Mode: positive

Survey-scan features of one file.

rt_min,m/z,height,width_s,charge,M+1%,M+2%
1.15,286.917,1.2e1,5,-,-,-
1.17,242.990,2.9e1,6,-,-,-
1.17,305.993,1.2e1,3,-,-,-
1.18,157.012,2.6e1,9,-,-,-
1.19,134.044,1.8e1,5,-,-,-
1.19,115.042,1.5e1,3,-,-,-
1.21,230.988,3.4e1,5,-,-,-
1.21,158.965,1.4e1,4,-,-,-
1.22,147.077,2.8e1,7,-,-,-
1.23,362.998,5.9e1,4,1,21,-
1.24,276.118,6.3e1,4,-,-,-
1.25,139.003,2.4e1,4,-,-,-
1.26,128.951,1.5e1,12,-,-,-
1.26,189.042,1.3e1,4,-,-,-
1.27,334.982,1.1e1,3,-,-,-
1.29,134.042,1.5e1,4,-,-,-
1.29,143.962,1.2e1,2,-,-,-
1.29,277.106,6.9e1,3,-,-,-
1.29,130.048,3.2e1,7,-,-,-
1.29,396.037,2.4e1,9,-,-,-
1.30,201.955,1.3e1,5,-,-,-
1.31,514.123,5.4e1,3,-,-,-
1.31,101.022,1.8e1,6,-,-,-
1.32,392.973,1.1e1,3,-,-,-
1.33,136.064,6.8e1,3,-,-,-
1.34,386.025,4.6e1,4,-,-,-
1.34,148.061,3.7e1,16,-,-,-
1.34,124.042,3.5e1,3,-,-,-
1.34,127.040,1.7e1,7,-,-,-
1.34,409.009,2.3e1,3,-,-,-
1.36,393.983,3.1e1,5,-,-,-
1.36,130.965,1.2e1,8,-,-,-
1.37,263.013,4.7e1,9,-,-,-
1.37,393.976,3.3e1,4,-,-,-
1.37,111.009,2.7e1,5,-,-,-
1.40,141.959,2.7e1,9,-,-,-
1.40,113.964,2.1e1,17,-,-,-
1.41,115.039,1.4e1,4,-,-,-
1.43,104.052,3.2e1,6,-,-,-
1.43,314.975,1.7e1,4,-,-,-
1.43,127.036,1.2e1,3,-,-,-
1.44,263.955,2.4e1,7,-,-,-
1.45,405.983,1.5e1,3,-,-,-
1.45,134.043,1.5e1,4,-,-,-
1.45,383.089,1.3e1,5,-,-,-
1.46,128.952,1.7e1,7,-,-,-
1.47,104.106,3.9e1,12,-,-,-
1.47,431.935,1.5e1,2,-,-,-
1.49,320.143,2.5e1,2,-,-,-
1.49,185.003,2.2e1,3,-,-,-
1.50,449.970,6.8e1,4,-,-,-
1.50,165.053,6.5e1,3,-,-,-
1.50,450.976,5.8e1,3,-,-,-
1.50,125.023,4.1e1,3,-,-,-
1.50,143.034,4.0e1,6,-,-,-
1.50,222.063,3.6e1,4,-,-,-
1.50,228.048,2.5e1,4,-,-,-
1.50,452.990,2.3e1,6,-,-,-
1.50,187.020,1.6e1,5,-,-,-
1.51,130.049,3.9e1,6,-,-,-
1.51,141.015,3.5e1,3,-,-,-
1.51,247.131,3.6e1,4,-,-,-
1.51,485.028,1.2e1,7,-,-,-
1.52,215.019,6.1e1,3,-,-,-
1.52,147.029,3.9e1,7,-,-,-
1.52,683.906,1.8e1,4,-,-,-
1.52,193.032,1.7e1,4,-,-,-
1.52,875.953,1.6e1,3,-,-,-
1.52,134.048,1.2e1,4,-,-,-
1.52,423.026,1.1e1,4,-,-,-
1.53,157.014,6.8e1,5,-,-,-
1.53,442.969,3.3e1,4,-,-,-
1.53,406.145,2.5e1,4,-,-,-
1.53,287.975,2.4e1,4,-,-,-
1.53,423.009,1.6e1,4,-,-,-
1.54,277.034,2.4e1,6,-,-,-
1.54,435.979,2.0e1,3,-,-,-
1.55,263.956,3.0e1,9,-,-,-
1.56,338.090,5.0e1,6,-,-,-
1.56,187.106,1.7e1,6,-,-,-
1.56,272.565,1.1e1,4,-,-,-
1.57,229.154,4.7e1,5,-,-,-
1.57,116.069,1.4e1,6,-,-,-
1.59,158.961,3.0e1,5,-,-,-
1.60,153.037,1.1e1,3,-,-,-
1.62,381.076,4.6e1,8,-,-,-
1.63,133.055,1.5e1,3,-,-,-
1.64,228.967,3.8e1,9,-,-,-
1.64,139.006,2.6e1,7,-,-,-
1.64,276.001,1.2e1,3,-,-,-
1.64,201.960,1.2e1,5,-,-,-
1.65,130.969,2.3e1,8,-,-,-
1.67,256.129,2.7e1,5,-,-,-
1.67,170.082,1.8e1,6,-,-,-
1.72,121.063,1.3e1,9,-,-,-
1.74,104.107,1.9e1,11,-,-,-
1.74,117.940,1.5e1,4,-,-,-
1.74,148.061,1.1e1,4,-,-,-
1.76,128.950,2.6e1,9,-,-,-
1.78,117.936,1.4e1,3,-,-,-
